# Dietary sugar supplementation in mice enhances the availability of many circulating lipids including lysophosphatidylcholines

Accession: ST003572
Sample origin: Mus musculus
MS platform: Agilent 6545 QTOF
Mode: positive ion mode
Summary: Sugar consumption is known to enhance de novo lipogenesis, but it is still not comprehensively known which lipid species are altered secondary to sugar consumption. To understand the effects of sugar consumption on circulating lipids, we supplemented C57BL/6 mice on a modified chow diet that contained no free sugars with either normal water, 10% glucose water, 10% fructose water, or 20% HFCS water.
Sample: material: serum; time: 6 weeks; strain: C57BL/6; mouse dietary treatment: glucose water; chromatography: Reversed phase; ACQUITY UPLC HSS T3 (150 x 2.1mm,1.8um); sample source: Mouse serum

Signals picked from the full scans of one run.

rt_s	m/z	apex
82	172.1	3.4e2
82	157.1	3.3e2
82	533.3	2.8e2
82	273.1	2.8e2
82	848.5	2.6e2
82	191.1	1.4e3
82	696.4	1.1e3
82	150.1	9.9e2
82	181.2	9.2e2
82	226.1	8.9e2
82	451.2	8.5e2
82	578.3	8.3e2
82	253.1	7.8e2
82	183.1	6.9e2
82	594.4	6.6e2
82	253.1	6.6e2
82	201.1	6.3e2
82	151.1	5.3e2
82	638.4	4.9e2
82	167.1	4.4e2
82	228.1	3.8e2
82	184.1	3.7e2
82	173.1	3.6e2
82	309.2	3.3e2
82	445.3	2.9e2
82	270.2	2.7e2
83	218.1	1.7e3
83	214.1	1.4e3
83	184.1	1.1e3
83	482.3	1.0e3
83	297.2	1.0e3
83	155.2	8.9e2
83	176.0	7.9e2
83	495.2	7.0e2
83	657.4	6.7e2
83	429.2	5.2e2
83	251.1	4.7e2
83	207.2	4.5e2
83	233.1	4.3e2
83	460.3	4.1e2
83	189.1	3.7e2
83	760.5	3.4e2
83	428.3	3.4e2
83	213.2	3.4e2
83	421.2	3.2e2
83	234.2	3.0e2
83	242.1	1.3e3
83	195.2	9.6e2
83	550.3	7.1e2
83	653.4	7.0e2
83	526.9	6.2e2
83	168.1	6.0e2
83	503.3	5.7e2
83	210.2	5.0e2
83	539.3	4.9e2
83	348.1	4.6e2
83	555.3	4.3e2
83	583.3	3.9e2
83	175.1	3.8e2
83	745.4	3.7e2
83	330.2	3.3e2
83	473.2	3.1e2
84	569.3	1.7e3
84	613.3	1.1e3
84	423.2	9.6e2
84	506.3	7.3e2
84	314.2	6.5e2
84	200.1	5.9e2
84	150.1	5.0e2
84	701.4	4.5e2
84	384.2	4.4e2
84	682.4	4.1e2
84	390.3	3.5e2
84	177.1	3.0e2
84	188.1	1.2e3
84	318.2	1.0e3
84	459.3	1.0e3
84	467.2	7.2e2
84	547.3	3.5e2
85	477.3	1.5e3
85	379.2	1.2e3
85	438.2	1.2e3
85	227.0	1.1e3
85	362.2	7.1e2
85	462.3	6.9e2
85	220.1	6.4e2
85	206.2	6.3e2
85	511.3	5.9e2
85	225.2	4.5e2
85	296.2	3.6e2
85	741.5	3.0e2
85	335.2	1.6e3
85	230.1	1.3e3
85	183.1	8.8e2
85	418.3	8.1e2
85	768.5	7.1e2
85	374.2	6.7e2
85	170.1	4.9e2
85	193.2	4.4e2
85	406.2	4.0e2
